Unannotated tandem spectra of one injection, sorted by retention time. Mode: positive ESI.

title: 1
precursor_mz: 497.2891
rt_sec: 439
masses: [104.110, 121.099, 125.130, 131.089, 137.106, 139.079, 161.132, 169.119, 184.067, 195.139, 266.139, 283.232, 415.052, 419.302, 435.276, 477.296, 477.338, 478.334, 479.354, 495.295, 495.347, 497.287]
heights: [42, 42, 42, 39, 44, 33, 30, 36, 37, 33, 33, 32, 41, 44, 46, 36, 89, 37, 31, 112, 93, 999]

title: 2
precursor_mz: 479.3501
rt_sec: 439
masses: [97.066, 119.088, 149.129, 173.092, 174.140, 179.103, 195.039, 195.149, 203.046, 213.171, 229.124, 231.168, 239.108, 241.199, 247.149, 267.181, 355.241, 397.340, 403.007, 430.386, 459.348, 479.345]
heights: [78, 73, 99, 98, 86, 88, 110, 79, 69, 107, 79, 71, 78, 73, 73, 75, 85, 118, 74, 76, 103, 999]

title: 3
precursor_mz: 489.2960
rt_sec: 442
masses: [98.062, 160.121, 189.141, 190.131, 216.140, 227.107, 235.171, 255.109, 257.099, 293.241, 316.240, 361.169, 363.181, 379.169, 382.314, 409.300, 422.316, 429.220, 449.301, 450.287, 471.322, 489.295]
heights: [25, 46, 24, 29, 25, 24, 27, 25, 25, 28, 31, 30, 36, 30, 29, 35, 25, 24, 167, 24, 30, 999]

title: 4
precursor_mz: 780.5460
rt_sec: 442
masses: [109.104, 125.000, 133.101, 181.092, 184.076, 189.116, 196.111, 217.070, 246.119, 267.147, 270.171, 278.202, 279.129, 299.202, 370.252, 449.283, 467.370, 468.389, 473.272, 630.410, 736.466, 780.546]
heights: [54, 59, 79, 63, 999, 69, 63, 57, 56, 63, 59, 83, 58, 110, 55, 75, 210, 57, 75, 156, 85, 144]

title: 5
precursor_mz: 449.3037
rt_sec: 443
masses: [116.082, 119.080, 161.093, 167.087, 170.058, 173.104, 175.109, 175.147, 182.947, 187.147, 217.123, 257.204, 295.177, 306.234, 337.165, 347.273, 362.255, 367.329, 408.287, 411.286, 423.329, 449.299]
heights: [87, 86, 60, 66, 59, 111, 77, 72, 74, 97, 81, 79, 83, 58, 71, 66, 135, 68, 74, 60, 57, 999]

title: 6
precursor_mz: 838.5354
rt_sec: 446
masses: [384.187, 477.334, 478.338, 479.343, 480.345]
heights: [20, 999, 267, 145, 23]

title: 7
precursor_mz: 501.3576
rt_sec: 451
masses: [108.084, 119.089, 123.120, 149.096, 165.089, 170.089, 179.091, 181.120, 182.117, 229.191, 239.159, 253.179, 279.219, 303.232, 309.228, 329.311, 342.304, 441.382, 463.348, 469.317, 499.295, 499.329]
heights: [119, 115, 244, 129, 999, 114, 145, 589, 198, 140, 132, 168, 133, 142, 129, 138, 129, 195, 120, 115, 297, 286]

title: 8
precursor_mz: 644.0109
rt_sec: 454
masses: [147.118, 149.127, 157.113, 185.077, 191.182, 195.114, 203.181, 213.164, 215.178, 230.200, 263.127, 269.184, 299.206, 319.077, 321.256, 366.311, 421.342, 437.339, 439.357, 453.331, 455.360, 527.433]
heights: [164, 201, 162, 190, 176, 159, 230, 185, 159, 217, 171, 274, 159, 159, 182, 171, 166, 999, 390, 166, 230, 198]

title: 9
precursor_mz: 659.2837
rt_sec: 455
masses: [113.064, 133.098, 134.109, 135.118, 184.075, 193.119, 311.241, 339.205, 355.187, 357.193, 358.186, 411.260, 420.257, 437.337, 451.463, 464.318, 472.339, 513.267, 583.261, 657.342, 657.435, 659.284]
heights: [69, 90, 71, 67, 71, 75, 76, 111, 81, 79, 78, 81, 74, 77, 67, 70, 70, 74, 90, 90, 164, 999]

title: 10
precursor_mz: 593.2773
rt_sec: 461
masses: [99.079, 132.104, 157.099, 160.120, 161.059, 175.142, 216.140, 217.163, 239.228, 244.110, 261.171, 269.183, 289.137, 460.218, 530.337, 532.355, 533.256, 535.262, 590.360, 591.301, 591.398, 593.270]
heights: [67, 89, 69, 74, 74, 71, 171, 71, 71, 72, 83, 82, 90, 95, 208, 93, 325, 70, 153, 128, 198, 999]

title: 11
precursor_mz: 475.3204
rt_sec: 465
masses: [97.096, 109.100, 121.099, 127.039, 133.101, 135.118, 145.105, 147.079, 147.108, 149.093, 149.133, 175.148, 201.126, 257.162, 257.233, 313.231, 333.260, 431.341, 447.310, 454.333, 473.351, 475.319]
heights: [44, 75, 51, 44, 61, 63, 73, 50, 59, 44, 54, 101, 46, 70, 56, 61, 43, 62, 87, 49, 67, 999]

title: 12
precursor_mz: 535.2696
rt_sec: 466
masses: [180.071, 299.064, 355.072, 385.850, 405.209, 434.254, 435.257, 436.257, 437.268, 447.223, 448.234, 461.244, 462.243, 463.281, 493.329, 506.240, 507.286, 508.278, 509.266, 533.256, 533.383, 535.269]
heights: [15, 17, 20, 14, 14, 32, 105, 30, 14, 45, 33, 23, 32, 22, 26, 46, 127, 48, 19, 14, 14, 999]

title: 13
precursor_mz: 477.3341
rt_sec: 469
masses: [111.123, 113.019, 123.080, 133.107, 162.132, 170.109, 184.070, 201.028, 217.158, 222.045, 229.168, 249.199, 321.212, 327.288, 337.249, 359.260, 405.334, 437.325, 447.251, 447.308, 475.312, 477.337]
heights: [19, 29, 26, 27, 25, 26, 20, 21, 25, 20, 22, 20, 27, 24, 20, 20, 23, 23, 21, 27, 66, 999]

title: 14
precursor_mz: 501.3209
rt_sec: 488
masses: [125.135, 133.099, 163.161, 167.996, 185.089, 187.077, 203.140, 215.144, 271.133, 277.255, 279.137, 287.181, 378.285, 383.331, 411.324, 450.329, 453.329, 461.336, 463.322, 485.367, 486.363, 501.321]
heights: [133, 141, 119, 131, 135, 127, 119, 145, 128, 143, 133, 113, 131, 155, 184, 136, 123, 115, 114, 110, 128, 999]

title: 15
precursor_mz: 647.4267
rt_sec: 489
masses: [109.104, 147.120, 163.080, 175.078, 175.109, 185.133, 187.123, 203.128, 211.087, 227.143, 300.109, 335.285, 390.341, 422.302, 427.285, 459.324, 460.328, 461.339, 462.346, 644.478, 645.405, 647.432]
heights: [20, 26, 30, 22, 21, 20, 21, 20, 27, 21, 20, 22, 20, 20, 22, 394, 122, 61, 22, 27, 56, 999]

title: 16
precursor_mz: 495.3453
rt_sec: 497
masses: [109.099, 122.107, 123.045, 131.081, 159.127, 165.170, 185.131, 191.140, 215.183, 223.138, 231.211, 260.179, 290.212, 307.251, 437.338, 438.335, 439.354, 461.310, 463.369, 477.342, 493.391, 495.351]
heights: [78, 54, 54, 50, 71, 62, 63, 52, 60, 52, 50, 50, 61, 52, 128, 66, 52, 63, 59, 248, 65, 999]

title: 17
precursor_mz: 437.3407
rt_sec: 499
masses: [95.087, 105.072, 121.103, 135.115, 137.097, 149.132, 165.126, 166.013, 175.115, 175.153, 185.133, 187.147, 203.143, 213.131, 219.178, 283.241, 303.210, 370.321, 419.335, 421.346, 435.330, 437.336]
heights: [249, 99, 160, 120, 102, 124, 88, 88, 106, 92, 204, 112, 119, 126, 134, 108, 92, 94, 203, 150, 94, 999]

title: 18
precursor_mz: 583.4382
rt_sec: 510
masses: [133.106, 137.137, 149.139, 151.075, 177.160, 217.157, 227.188, 233.201, 237.213, 259.206, 261.209, 285.216, 313.256, 327.268, 328.269, 353.278, 405.345, 405.381, 423.368, 424.362, 558.009, 581.345]
heights: [65, 93, 102, 71, 91, 125, 58, 53, 65, 60, 58, 59, 72, 75, 85, 61, 105, 61, 999, 442, 127, 66]

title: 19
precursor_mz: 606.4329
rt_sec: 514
masses: [121.103, 135.119, 149.098, 189.128, 190.123, 191.127, 199.142, 217.119, 235.131, 258.146, 276.160, 277.161, 322.164, 323.167, 336.178, 337.182, 364.171, 382.195, 423.354, 434.289, 437.361, 606.436]
heights: [133, 119, 168, 247, 150, 125, 130, 515, 407, 903, 999, 142, 859, 207, 569, 123, 213, 223, 243, 453, 209, 300]

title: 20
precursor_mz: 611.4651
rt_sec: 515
masses: [95.087, 109.107, 135.116, 157.107, 169.091, 171.120, 175.148, 187.146, 213.155, 217.152, 219.172, 229.199, 268.206, 335.261, 409.344, 421.348, 423.361, 437.348, 438.368, 439.341, 439.374, 609.452]
heights: [99, 105, 141, 167, 116, 112, 227, 104, 113, 121, 221, 110, 111, 130, 113, 286, 354, 999, 122, 196, 143, 128]

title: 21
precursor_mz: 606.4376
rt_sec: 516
masses: [133.106, 147.114, 173.133, 177.093, 189.129, 217.122, 235.133, 236.144, 258.153, 259.157, 276.162, 277.167, 322.165, 323.160, 336.182, 337.184, 364.168, 365.173, 421.346, 434.296, 437.351, 439.359]
heights: [236, 166, 203, 139, 167, 319, 283, 167, 461, 250, 999, 358, 549, 143, 345, 175, 174, 204, 197, 398, 239, 181]

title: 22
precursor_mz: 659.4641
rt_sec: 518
masses: [135.116, 147.117, 151.108, 159.121, 173.130, 189.107, 195.109, 223.146, 239.092, 246.151, 353.200, 381.274, 423.352, 424.362, 437.318, 446.249, 487.317, 599.424, 599.464, 620.470, 657.464, 659.466]
heights: [106, 75, 74, 87, 77, 103, 127, 114, 142, 77, 155, 80, 114, 117, 83, 85, 165, 165, 104, 111, 206, 999]

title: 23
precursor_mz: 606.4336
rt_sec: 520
masses: [173.125, 173.143, 183.061, 235.133, 258.143, 259.173, 276.163, 277.174, 280.172, 304.158, 305.170, 322.172, 323.149, 323.179, 324.193, 388.281, 417.273, 421.354, 434.269, 434.300, 435.307, 546.405]
heights: [102, 94, 104, 209, 114, 87, 415, 118, 102, 348, 130, 999, 186, 157, 97, 194, 96, 90, 241, 308, 112, 78]

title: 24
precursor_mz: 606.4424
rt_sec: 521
masses: [147.044, 171.125, 181.086, 183.057, 189.169, 192.065, 217.126, 219.142, 235.142, 245.110, 258.157, 276.162, 277.154, 304.168, 322.164, 323.166, 423.372, 434.274, 434.304, 435.293, 603.406, 606.435]
heights: [57, 87, 63, 87, 63, 69, 88, 60, 88, 93, 95, 737, 68, 193, 999, 249, 148, 152, 140, 119, 66, 64]

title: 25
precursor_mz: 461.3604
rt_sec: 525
masses: [95.083, 109.105, 127.048, 135.115, 137.060, 137.145, 151.072, 155.076, 159.113, 163.066, 163.153, 165.083, 169.107, 171.118, 177.098, 191.106, 205.134, 215.111, 235.132, 276.259, 401.338, 443.328]
heights: [474, 534, 516, 557, 999, 470, 727, 704, 773, 451, 483, 433, 488, 562, 451, 534, 548, 815, 474, 419, 520, 879]

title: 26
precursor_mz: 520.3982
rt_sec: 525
masses: [149.098, 163.112, 173.097, 177.090, 181.125, 190.120, 191.108, 192.110, 208.135, 209.127, 227.149, 232.129, 233.148, 240.086, 250.147, 251.144, 278.135, 279.149, 296.149, 401.357, 408.283, 520.400]
heights: [75, 71, 86, 51, 135, 137, 410, 61, 107, 64, 47, 176, 49, 52, 999, 150, 270, 49, 279, 56, 206, 419]

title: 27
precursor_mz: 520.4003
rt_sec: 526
masses: [95.091, 133.113, 149.096, 173.126, 181.123, 182.062, 183.065, 183.110, 190.122, 191.102, 192.113, 199.153, 208.139, 209.137, 232.125, 245.150, 250.144, 251.143, 278.138, 296.154, 297.113, 408.287]
heights: [95, 88, 237, 173, 83, 81, 83, 94, 182, 341, 87, 119, 278, 97, 97, 113, 999, 190, 273, 317, 78, 185]

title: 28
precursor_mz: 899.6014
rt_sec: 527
masses: [144.088, 189.169, 203.147, 219.175, 220.177, 227.065, 227.189, 255.208, 261.111, 279.161, 287.175, 294.295, 360.181, 382.091, 415.262, 416.311, 420.215, 574.483, 681.429, 791.550, 897.600, 899.610]
heights: [39, 27, 37, 999, 104, 24, 23, 26, 35, 23, 26, 24, 25, 22, 26, 24, 29, 24, 39, 23, 32, 875]

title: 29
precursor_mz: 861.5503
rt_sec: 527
masses: [109.065, 135.120, 161.142, 163.112, 219.169, 332.202, 415.173, 416.177, 471.238, 472.232, 527.292, 528.304, 529.297, 563.224, 564.223, 619.296, 637.289, 675.357, 676.337, 731.398, 859.513, 859.617]
heights: [149, 99, 103, 114, 202, 103, 848, 218, 999, 370, 676, 349, 95, 213, 133, 143, 148, 209, 99, 144, 99, 107]

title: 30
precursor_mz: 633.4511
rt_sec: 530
masses: [111.117, 121.068, 147.132, 149.140, 161.135, 188.109, 196.135, 205.166, 210.073, 211.094, 212.098, 215.088, 333.249, 387.229, 423.355, 445.346, 446.352, 463.358, 630.476, 631.414, 631.445, 633.448]
heights: [17, 15, 19, 16, 18, 15, 15, 18, 18, 368, 84, 14, 16, 16, 29, 163, 43, 33, 20, 18, 17, 999]

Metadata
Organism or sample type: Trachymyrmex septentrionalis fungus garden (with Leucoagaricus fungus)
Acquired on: maXis
Latitude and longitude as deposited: 34.68 N, 78.60 W
Health: healthy
Extract: dichloromethane-methanol 2:1
Method: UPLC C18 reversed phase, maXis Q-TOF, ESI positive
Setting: North Carolina (colony collection site)
Material: fungus garden
Study: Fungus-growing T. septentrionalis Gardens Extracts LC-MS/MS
